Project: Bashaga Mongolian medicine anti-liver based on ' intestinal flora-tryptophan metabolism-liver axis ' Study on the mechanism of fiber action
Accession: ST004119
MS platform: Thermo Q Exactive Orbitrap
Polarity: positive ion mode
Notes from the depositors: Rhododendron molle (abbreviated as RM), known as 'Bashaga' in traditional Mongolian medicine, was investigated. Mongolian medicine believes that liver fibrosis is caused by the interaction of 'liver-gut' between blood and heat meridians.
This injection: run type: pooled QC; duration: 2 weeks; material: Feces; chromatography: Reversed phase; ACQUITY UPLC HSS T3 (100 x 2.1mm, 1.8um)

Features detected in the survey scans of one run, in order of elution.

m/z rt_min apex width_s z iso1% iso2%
176.9596 0.07 9.8e5 56 - - -
199.9756 0.07 6.4e5 56 - - -
131.9301 0.76 7.5e5 39 - - -
139.9824 0.76 5.1e5 45 - - -
139.9635 0.90 2.0e6 51 - - -
155.9749 0.90 1.2e6 60 - - -
140.9515 0.90 8.1e5 51 - - -
178.9910 0.90 5.1e5 58 - - -
137.9644 0.90 4.0e5 64 - - -
125.9866 0.94 8.0e5 41 - - -
258.9899 0.97 2.1e6 10 1 23 -
129.1389 0.97 1.7e6 17 - - -
221.9310 0.97 1.6e6 12 1 16 -
112.1126 0.97 1.6e6 10 - - -
235.9739 0.97 1.6e6 12 - - -
249.9258 0.97 9.5e5 12 - - -
145.0096 0.97 8.6e5 10 - - -
204.9285 0.97 5.3e5 12 - - -
227.9446 0.97 3.3e5 12 - - -
290.9137 0.97 2.7e5 12 - - -
271.9169 0.97 2.6e5 15 - - -
266.0166 1.00 2.0e6 6 - - -
258.9637 1.00 1.5e6 8 1 21 44
244.9470 1.00 1.4e6 10 - - -
263.0101 1.00 1.2e6 8 - - -
214.0050 1.00 1.2e6 6 - - -
248.9007 1.00 1.1e6 10 - - -
373.9455 1.00 1.1e6 8 - - -
305.9700 1.00 1.0e6 8 - - -
318.9087 1.00 8.9e5 12 - - -
332.9645 1.00 8.5e5 6 - - -
262.0069 1.00 8.4e5 10 - - -
246.9788 1.00 7.0e5 12 - - -
230.8902 1.00 6.6e5 10 - - -
312.9206 1.00 6.4e5 8 - - -
300.8981 1.00 5.9e5 12 - - -
214.9123 1.00 5.4e5 10 - - -
119.0306 1.00 5.3e5 8 - - -
304.9336 1.00 4.6e5 8 - - -
124.0149 1.00 4.5e5 6 - - -
416.9168 1.04 2.3e6 8 1 28 42
372.9443 1.04 2.1e6 8 - - -
114.9880 1.04 2.0e6 8 - - -
468.9145 1.04 2.0e6 8 - - -
142.0352 1.04 1.9e6 8 - - -
124.0415 1.04 1.8e6 10 - - -
240.9533 1.04 1.8e6 8 - - -
245.9949 1.04 1.8e6 8 - - -
302.9363 1.04 1.7e6 8 - - -
330.9312 1.04 1.6e6 8 - - -
470.9122 1.04 1.5e6 8 1 42 -
348.9420 1.04 1.5e6 8 - - -
270.9456 1.04 1.4e6 8 1 19 31
269.9490 1.04 1.4e6 8 - - -
267.0131 1.04 1.3e6 8 - - -
174.0251 1.04 1.3e6 10 - - -
440.9192 1.04 1.3e6 8 - - -
284.9257 1.04 1.3e6 8 - - -
398.9060 1.04 1.2e6 8 1 40 -
423.9549 1.04 1.2e6 8 - - -
260.0103 1.04 1.2e6 8 - - -
382.9286 1.04 1.1e6 8 - - -
214.9178 1.04 1.1e6 8 - - -
162.9941 1.04 1.1e6 8 - - -
167.0130 1.04 1.1e6 10 - - -
469.9153 1.04 1.1e6 8 - - -
374.9412 1.04 1.0e6 8 - - -
242.9508 1.04 1.0e6 8 - - -
306.9666 1.04 9.4e5 8 - - -
584.8936 1.04 8.1e5 8 - - -
120.9812 1.04 7.5e5 17 - - -
484.8918 1.04 7.5e5 8 - - -
442.9181 1.04 7.4e5 8 - - -
314.9532 1.04 7.1e5 8 - - -
263.0030 1.04 6.7e5 8 - - -
554.8995 1.04 6.6e5 8 - - -
383.9293 1.04 6.5e5 8 - - -
309.9747 1.04 6.3e5 8 - - -
441.9203 1.04 6.3e5 8 - - -
162.0076 1.04 6.1e5 8 - - -
496.9090 1.04 5.9e5 8 - - -
129.9794 1.04 5.5e5 8 - - -
426.9014 1.04 5.1e5 8 - - -
285.9264 1.04 5.1e5 8 - - -
170.0412 1.04 4.9e5 8 - - -
346.9084 1.04 4.8e5 8 - - -
108.9616 1.04 4.8e5 10 - - -
152.0327 1.04 4.5e5 8 - - -
385.8756 1.04 4.4e5 8 - - -
125.0119 1.04 3.4e5 8 - - -
442.8783 1.04 1.9e5 8 - - -
126.1029 1.07 1.4e6 6 - - -
147.1494 1.07 6.9e5 6 - - -
133.0347 1.07 4.5e5 8 - - -
156.0508 1.07 4.0e5 8 - - -
145.0349 1.07 3.9e5 8 - - -
204.1346 1.07 3.2e5 13 - - -
215.0881 1.11 9.9e5 9 - - -
205.1914 1.11 9.5e5 9 - - -
161.1287 1.11 6.1e5 9 - - -
215.1505 1.11 4.4e5 6 - - -
144.1022 1.11 2.3e5 17 - - -
168.0771 1.14 1.7e6 13 - - -
239.1505 1.14 1.4e6 13 - - -
227.1153 1.14 6.2e5 15 - - -
290.2078 1.14 4.5e5 13 - - -
174.1605 1.14 3.8e5 11 - - -
182.0928 1.18 1.7e6 13 - - -
139.9150 1.18 1.3e6 9 - - -
156.1499 1.18 8.2e5 11 - - -
110.0718 1.18 6.5e5 13 - - -
167.1183 1.18 3.8e5 8 - - -
309.1659 1.21 1.2e6 15 - - -
194.1391 1.21 5.9e5 10 - - -
272.1971 1.21 5.3e5 10 - - -
259.0695 1.21 5.2e5 8 - - -
168.1499 1.21 1.9e5 8 - - -
178.9911 1.21 1.7e5 9 - - -
269.1611 1.25 2.2e6 13 - - -
106.0505 1.25 2.0e6 10 - - -
262.0496 1.25 1.7e6 12 - - -
273.1448 1.25 1.5e6 12 - - -
304.1506 1.25 1.4e6 12 - - -
134.0451 1.25 1.2e6 8 - - -
112.8963 1.25 9.4e5 6 - - -
392.1667 1.25 7.5e5 13 - - -
210.0876 1.25 5.4e5 10 - - -
280.1296 1.25 5.0e5 8 - - -
216.0635 1.25 4.4e5 8 - - -
349.1609 1.25 4.2e5 8 - - -
288.1192 1.25 4.0e5 15 - - -
244.1295 1.25 3.8e5 29 - - -
167.0739 1.28 2.2e6 10 - - -
224.1132 1.28 2.1e6 10 - - -
193.1186 1.28 1.9e6 8 - - -
272.9637 1.28 1.7e6 8 - - -
134.0604 1.28 1.4e6 6 - - -
291.1553 1.28 1.2e6 12 - - -
131.9301 1.28 1.1e6 8 - - -
333.1659 1.28 1.1e6 8 - - -
149.9407 1.28 1.1e6 8 - - -
143.0192 1.28 1.1e6 8 - - -
321.1296 1.28 9.4e5 12 - - -
255.1454 1.28 9.1e5 10 - - -
246.1565 1.28 8.2e5 6 - - -
214.1189 1.28 7.3e5 8 - - -
230.1867 1.28 7.2e5 10 - - -
175.1445 1.28 7.1e5 13 - - -
276.1672 1.28 6.8e5 6 - - -
234.1088 1.28 6.7e5 12 - - -
293.1710 1.28 6.5e5 12 - - -
252.9564 1.28 6.2e5 8 - - -
272.1243 1.28 6.2e5 10 - - -
286.1764 1.28 6.0e5 10 - - -
222.1345 1.28 5.9e5 23 - - -
262.1402 1.28 5.4e5 10 - - -
210.0434 1.28 5.0e5 8 - - -
136.0971 1.28 5.0e5 10 - - -
158.0928 1.28 4.5e5 13 - - -
170.0928 1.28 3.7e5 13 - - -
269.1247 1.28 3.5e5 6 - - -
218.1503 1.28 3.4e5 15 - - -
315.1553 1.28 3.4e5 8 - - -
231.1455 1.32 2.0e6 8 - - -
132.0658 1.32 2.0e6 12 - - -
192.0556 1.32 1.9e6 8 - - -
282.0873 1.32 1.8e6 8 2 46 -
288.2284 1.32 1.7e6 8 - - -
258.1100 1.32 1.7e6 10 - - -
199.0253 1.32 1.6e6 10 - - -
302.1713 1.32 1.5e6 8 1 25 -
415.0538 1.32 1.4e6 10 - - -
192.1233 1.32 1.4e6 12 - - -
233.9824 1.32 1.3e6 12 - - -
260.1971 1.32 1.2e6 8 - - -
249.1270 1.32 1.2e6 8 - - -
305.1247 1.32 1.2e6 10 - - -
275.1604 1.32 1.1e6 10 - - -
303.1553 1.32 1.1e6 12 1 29 -
233.0635 1.32 1.0e6 10 - - -
194.1026 1.32 1.0e6 10 - - -
239.1392 1.32 9.8e5 21 - - -
204.0976 1.32 9.4e5 10 - - -
382.0434 1.32 9.1e5 8 - - -
247.1655 1.32 8.9e5 12 - - -
253.0008 1.32 8.6e5 10 - - -
234.0976 1.32 7.7e5 21 - - -
196.1084 1.32 7.5e5 10 - - -
363.1766 1.32 6.6e5 8 - - -
229.1550 1.32 6.3e5 16 - - -
302.1350 1.32 6.1e5 14 - - -
215.9719 1.32 6.0e5 12 - - -
220.9746 1.32 5.6e5 10 - - -
217.1550 1.32 5.6e5 10 - - -
239.1141 1.32 5.5e5 6 - - -
286.1401 1.32 5.5e5 16 - - -
326.1449 1.32 5.2e5 10 - - -
133.0977 1.32 5.1e5 12 - - -
279.0004 1.32 5.0e5 12 - - -
261.1448 1.32 5.0e5 10 - - -
259.1291 1.32 4.8e5 16 - - -
262.9853 1.32 4.7e5 18 - - -
226.1189 1.32 4.6e5 12 - - -
289.1874 1.32 4.5e5 6 - - -
296.1344 1.32 4.5e5 16 - - -
229.9880 1.32 4.1e5 10 - - -
199.1080 1.32 4.0e5 23 - - -
254.1138 1.32 3.8e5 23 - - -
259.1655 1.32 3.7e5 8 - - -
233.1499 1.32 3.6e5 14 - - -
263.1605 1.32 3.1e5 12 - - -
336.1404 1.32 3.1e5 10 - - -
263.0876 1.32 2.8e5 12 - - -
271.0927 1.32 2.7e5 8 - - -
146.0815 1.35 2.3e6 19 - - -
421.0199 1.35 2.3e6 8 - - -
134.0814 1.35 2.3e6 12 - - -
180.0869 1.35 2.2e6 14 - - -
113.0714 1.35 2.1e6 8 - - -
215.1029 1.35 2.0e6 14 - - -
208.1182 1.35 1.9e6 12 - - -
104.0712 1.35 1.6e6 14 - - -
218.1026 1.35 1.5e6 16 - - -
206.1390 1.35 1.5e6 10 - - -
355.0325 1.35 1.5e6 12 - - -
330.1187 1.35 1.2e6 8 - - -
173.0924 1.35 1.1e6 8 - - -
177.0504 1.35 1.0e6 8 - - -
114.0554 1.35 8.8e5 10 - - -
236.1131 1.35 8.7e5 18 - - -
307.1503 1.35 7.7e5 14 - - -
236.1495 1.35 7.7e5 8 - - -
275.9932 1.35 7.5e5 23 - - -
275.1353 1.35 6.6e5 8 - - -
252.1081 1.35 6.5e5 14 - - -
308.1343 1.35 6.4e5 14 - - -
238.1288 1.35 6.3e5 8 - - -
328.1870 1.35 5.5e5 10 - - -
154.9668 1.35 5.5e5 18 - - -
282.1189 1.35 5.4e5 16 - - -
230.1027 1.35 4.8e5 10 - - -
543.1328 1.35 4.7e5 12 - - -
245.0772 1.35 4.6e5 10 - - -
230.0776 1.35 4.4e5 8 - - -
171.1131 1.35 4.4e5 17 - - -
314.1350 1.35 4.3e5 14 - - -
190.0201 1.35 4.2e5 8 - - -
292.1141 1.35 4.0e5 8 - - -
207.0979 1.35 3.9e5 12 - - -
276.1919 1.35 3.8e5 10 - - -
290.0092 1.35 3.7e5 10 - - -
185.9613 1.35 3.5e5 12 - - -
293.1344 1.35 3.5e5 16 - - -
172.9738 1.35 3.5e5 8 - - -
113.0351 1.35 3.3e5 12 - - -
257.1246 1.35 3.2e5 10 - - -
344.1456 1.35 3.2e5 8 - - -
235.1290 1.35 3.1e5 8 - - -
245.1499 1.35 2.8e5 12 - - -
294.1188 1.35 2.3e5 12 - - -
142.0496 1.35 2.2e5 10 - - -
193.0254 1.39 2.3e6 8 - - -
173.0424 1.39 1.8e6 10 - - -
174.0224 1.39 1.7e6 12 - - -
132.9586 1.39 1.6e6 14 - - -
185.0392 1.39 1.6e6 10 - - -
222.9902 1.39 1.4e6 12 - - -
178.0200 1.39 1.4e6 8 - - -
325.0219 1.39 1.4e6 8 - - -
204.9797 1.39 1.4e6 10 - - -
240.9563 1.39 1.3e6 8 - - -
184.0201 1.39 1.2e6 8 - - -
115.0394 1.39 1.1e6 14 - - -
250.1288 1.39 1.1e6 21 - - -
385.0432 1.39 1.1e6 8 - - -
177.0873 1.39 1.0e6 10 - - -
358.1613 1.39 9.7e5 6 - - -
144.9585 1.39 9.4e5 19 - - -
220.0819 1.39 9.2e5 12 - - -
432.1717 1.39 9.1e5 19 - - -
158.0815 1.39 8.5e5 21 - - -
133.0498 1.39 8.4e5 10 - - -
490.1775 1.39 8.0e5 10 - - -
307.0114 1.39 7.7e5 14 - - -
219.0352 1.39 7.6e5 10 - - -
234.1339 1.39 7.6e5 14 - - -
248.1243 1.39 6.9e5 12 - - -
243.1455 1.39 6.9e5 10 - - -
267.1079 1.39 6.8e5 8 - - -
213.1237 1.39 6.7e5 19 - - -
192.0868 1.39 6.7e5 12 - - -
216.9797 1.39 6.1e5 25 - - -
402.1619 1.39 5.2e5 10 - - -
218.1137 1.39 5.1e5 19 - - -
189.0873 1.39 5.1e5 16 - - -
312.1292 1.39 5.0e5 12 - - -
203.9719 1.39 4.7e5 10 - - -
264.1080 1.39 4.7e5 10 - - -
307.1144 1.39 4.3e5 16 - - -
129.0662 1.39 4.3e5 10 - - -
229.0710 1.39 4.2e5 19 - - -
173.9614 1.39 4.2e5 14 - - -
248.9899 1.39 3.9e5 12 - - -
241.0709 1.39 3.6e5 10 - - -
167.9745 1.39 3.5e5 19 - - -
289.0008 1.39 3.4e5 17 - - -
258.0979 1.39 3.4e5 10 - - -
139.0393 1.39 2.7e5 16 - - -
323.1450 1.39 2.6e5 18 - - -
258.1817 1.39 2.3e5 12 - - -
174.0764 1.42 2.1e6 14 - - -
266.0655 1.42 2.0e6 10 - - -
433.0198 1.42 1.8e6 10 - - -
266.1237 1.42 1.7e6 14 - - -
162.0763 1.42 1.6e6 14 - - -
265.0464 1.42 1.5e6 10 - - -
206.9953 1.42 1.2e6 8 - - -
164.9848 1.42 1.1e6 8 - - -
203.1028 1.42 9.5e5 17 - - -
216.1234 1.42 8.8e5 17 - - -
117.1027 1.42 8.4e5 6 - - -
133.0598 1.42 8.2e5 12 - - -
281.0709 1.42 8.2e5 10 - - -
291.1376 1.42 7.7e5 12 - - -
220.1183 1.42 7.6e5 21 - - -
198.9691 1.42 7.1e5 21 - - -
168.0869 1.42 6.9e5 10 - - -
273.0821 1.42 6.0e5 14 - - -
258.0767 1.42 5.9e5 8 - - -
150.0764 1.42 5.6e5 18 - - -
262.1037 1.42 5.3e5 12 - - -
462.1822 1.42 4.3e5 17 - - -
265.0926 1.42 4.1e5 17 - - -
256.1295 1.42 3.6e5 14 - - -
161.0297 1.42 3.4e5 12 - - -
113.0238 1.42 3.1e5 46 - - -
292.1029 1.45 2.0e6 8 - - -
397.0433 1.45 2.0e6 15 - - -
277.0009 1.45 1.6e6 19 - - -
396.0352 1.45 1.5e6 12 - - -
337.0219 1.45 1.3e6 15 - - -
309.5701 1.45 1.3e6 6 - - -
362.0971 1.45 1.3e6 6 - - -
280.0516 1.45 1.3e6 17 - - -
342.1399 1.45 1.2e6 12 - - -
221.1134 1.45 1.2e6 8 - - -
618.1322 1.45 1.1e6 6 - - -
547.0960 1.45 1.0e6 8 - - -
456.0565 1.45 1.0e6 8 - - -
248.1132 1.45 8.0e5 17 - - -
526.1372 1.45 7.0e5 8 - - -
205.0823 1.45 6.8e5 12 - - -
276.0168 1.45 6.4e5 25 - - -
367.0327 1.45 6.1e5 15 - - -
232.9746 1.45 6.0e5 17 - - -
109.0289 1.45 6.0e5 16 - - -
235.0927 1.45 5.9e5 10 - - -
226.0824 1.45 5.3e5 8 - - -
277.1397 1.45 4.5e5 29 - - -
252.1444 1.45 4.4e5 13 - - -
324.1294 1.45 4.1e5 18 - - -
379.0325 1.45 3.8e5 17 - - -
258.0062 1.45 3.5e5 25 - - -
154.0856 1.45 3.5e5 15 - - -
438.0462 1.45 3.2e5 10 - - -
161.0923 1.49 1.9e6 12 - - -
126.0553 1.49 1.9e6 12 - - -
157.0610 1.49 1.5e6 10 - - -
384.1504 1.49 1.4e6 8 - - -
330.1397 1.49 1.4e6 19 - - -
259.1403 1.49 1.4e6 13 - - -
355.0783 1.49 1.1e6 12 - - -
295.1027 1.49 1.1e6 19 - - -
366.1399 1.49 1.1e6 11 - - -
487.1663 1.49 9.7e5 13 - - -
216.0982 1.49 9.2e5 13 - - -
187.1080 1.49 9.2e5 15 - - -
185.0923 1.49 9.0e5 12 - - -
300.1291 1.49 9.0e5 17 - - -
230.1138 1.49 8.9e5 15 - - -
172.0720 1.49 7.3e5 6 - - -
231.0977 1.49 7.2e5 15 - - -
361.0779 1.49 7.2e5 13 - - -
303.1665 1.49 7.1e5 10 - - -
191.1030 1.49 6.2e5 21 - - -
217.1186 1.49 6.1e5 21 - - -
250.0930 1.49 6.0e5 19 - - -
241.1297 1.49 5.9e5 11 - - -
289.0918 1.49 5.7e5 10 - - -
292.1396 1.49 5.6e5 13 - - -
276.1558 1.49 5.4e5 27 - - -
317.1458 1.49 5.3e5 17 - - -
278.1239 1.49 4.9e5 21 - - -
129.1026 1.49 4.6e5 15 - - -
258.1452 1.49 4.5e5 19 - - -
347.0924 1.49 3.7e5 13 - - -
274.1404 1.49 3.5e5 21 - - -
111.0558 1.49 3.1e5 13 - - -
198.0764 1.49 2.9e5 12 - - -
246.1087 1.52 2.3e6 11 - - -
